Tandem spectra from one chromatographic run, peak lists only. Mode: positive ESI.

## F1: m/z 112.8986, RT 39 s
98.341 [465], 98.347 [1000], 98.353 [954], 98.360 [512], 98.366 [186], 98.372 [140], 107.883 [93]

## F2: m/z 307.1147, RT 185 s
96.068 [345], 96.074 [672], 96.080 [552], 96.086 [224], 100.029 [276], 100.036 [310], 105.078 [1000], 121.025 [1000], 130.997 [207], 194.063 [759], 219.100 [621], 258.093 [776]

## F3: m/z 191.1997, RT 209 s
105.039 [917], 115.057 [983], 131.951 [683], 137.078 [200], 147.864 [467], 149.040 [1000], 151.047 [833], 152.056 [850]

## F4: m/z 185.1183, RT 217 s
169.054 [178], 169.063 [645], 169.071 [1000], 169.079 [689], 169.087 [289], 169.096 [156]

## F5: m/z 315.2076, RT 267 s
109.964 [179], 119.952 [880], 161.107 [716], 212.161 [746], 229.082 [657], 233.011 [1000], 287.054 [657], 287.819 [179], 288.984 [388]

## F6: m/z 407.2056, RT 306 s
128.077 [781], 145.096 [802], 157.054 [677], 168.098 [542], 178.124 [792], 259.083 [1000], 259.257 [302], 296.952 [760], 298.058 [375], 321.381 [552], 334.109 [656], 407.202 [333]

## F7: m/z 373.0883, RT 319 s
109.100 [744], 111.039 [219], 134.039 [598], 213.059 [695], 213.143 [390], 229.101 [549], 247.151 [500], 266.092 [1000], 289.016 [659], 301.048 [610], 314.879 [207], 334.992 [378]

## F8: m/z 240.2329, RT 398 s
95.087 [425], 95.093 [368], 97.957 [322], 97.963 [851], 97.969 [1000], 97.976 [540], 118.039 [310], 118.046 [793], 118.053 [874], 118.060 [460], 135.011 [299], 135.019 [793], 135.026 [908], 135.033 [506]

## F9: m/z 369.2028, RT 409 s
109.040 [313], 109.120 [808], 123.039 [465], 137.019 [677], 163.064 [515], 179.058 [576], 269.063 [1000], 273.079 [485], 343.979 [939]

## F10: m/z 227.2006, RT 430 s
126.973 [105], 129.975 [1000], 154.975 [930]

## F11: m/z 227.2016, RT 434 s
95.080 [310], 95.087 [845], 95.093 [1000], 95.099 [552], 95.105 [224], 95.111 [155], 124.991 [69], 209.882 [138], 209.891 [293], 209.901 [259], 209.910 [121]

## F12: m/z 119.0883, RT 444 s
100.799 [1000]

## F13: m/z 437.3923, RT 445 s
185.082 [950], 193.082 [1000], 201.124 [616], 253.107 [768], 263.117 [748], 265.140 [586], 271.140 [616], 279.348 [565], 284.199 [626], 289.167 [939], 307.129 [677], 317.216 [717], 365.217 [565], 378.135 [909]

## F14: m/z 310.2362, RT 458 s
169.029 [1000], 206.026 [323], 248.300 [741], 276.015 [823], 282.692 [161]

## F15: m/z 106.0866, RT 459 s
102.876 [1000]

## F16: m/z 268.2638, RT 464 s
96.061 [434], 96.068 [843], 96.074 [759], 96.080 [385], 96.086 [181], 107.126 [446], 117.075 [603], 117.957 [277], 171.125 [626], 189.000 [1000], 198.995 [325]

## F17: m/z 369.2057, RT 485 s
95.074 [250], 95.080 [610], 95.087 [630], 95.093 [350], 95.099 [150], 138.054 [350], 163.047 [530], 173.961 [600], 200.134 [780], 215.160 [660], 265.181 [460], 268.262 [1000], 268.772 [170]

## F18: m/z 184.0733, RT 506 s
157.069 [667], 157.077 [1000], 157.085 [905], 157.093 [524], 157.101 [333]

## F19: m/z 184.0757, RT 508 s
116.972 [443], 125.930 [820], 181.095 [1000]

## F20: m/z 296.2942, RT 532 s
105.032 [526], 161.091 [1000], 200.072 [759], 205.025 [431], 215.104 [440]

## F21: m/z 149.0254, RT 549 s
106.220 [667], 106.227 [1000], 106.233 [600], 124.934 [533]

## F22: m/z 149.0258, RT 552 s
99.566 [1000]

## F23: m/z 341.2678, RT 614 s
109.100 [952], 127.101 [810], 135.957 [825], 187.144 [1000], 276.162 [222], 283.247 [810]

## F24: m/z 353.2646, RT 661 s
97.900 [574], 97.906 [588], 97.913 [309], 131.012 [779], 159.010 [809], 174.985 [1000], 190.040 [323], 199.138 [956], 201.972 [971], 222.033 [588], 222.876 [338], 224.044 [985], 227.029 [691], 256.015 [603]

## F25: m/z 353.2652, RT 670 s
109.087 [711], 161.002 [361], 215.011 [443], 224.044 [1000], 226.045 [402], 233.176 [186], 256.036 [794], 287.097 [186], 294.276 [268]

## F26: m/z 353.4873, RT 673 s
95.074 [214], 95.080 [514], 95.087 [600], 95.093 [371], 95.099 [214], 142.007 [757], 163.153 [457], 204.035 [1000], 207.113 [800], 310.387 [157], 319.937 [329]

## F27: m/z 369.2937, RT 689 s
142.955 [841], 148.955 [609], 170.022 [884], 180.079 [957], 187.118 [1000], 189.000 [710], 275.171 [898], 335.201 [507]

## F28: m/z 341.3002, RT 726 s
95.080 [391], 95.086 [736], 95.093 [632], 97.097 [632], 97.104 [805], 97.110 [483], 109.093 [1000], 134.090 [644], 138.988 [529], 164.103 [805], 166.045 [391], 176.923 [575], 184.987 [655], 229.159 [655]

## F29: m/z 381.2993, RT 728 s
156.084 [1000], 246.751 [346]

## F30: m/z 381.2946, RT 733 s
105.084 [860], 136.069 [1000], 197.234 [333], 377.320 [807]

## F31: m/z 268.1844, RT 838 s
108.914 [1000], 131.085 [561], 169.095 [864]

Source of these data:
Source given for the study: Fungi
MS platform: micrOTOF
Preparation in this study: Crude extracts of fungal pure cultures analysed by UPLC-HR-ESI-MS/MS on a micrOTOF instrument.
Method: UPLC-HR-ESI-MS/MS micrOTOF
Material: crude extract of pure culture
Setting: root endosphere of plants, Europe
Dataset: Metabolomics-based chemotaxonomy of root endophytic fungi - UPLC-HR-ESI-MS/MS dataset
Accession: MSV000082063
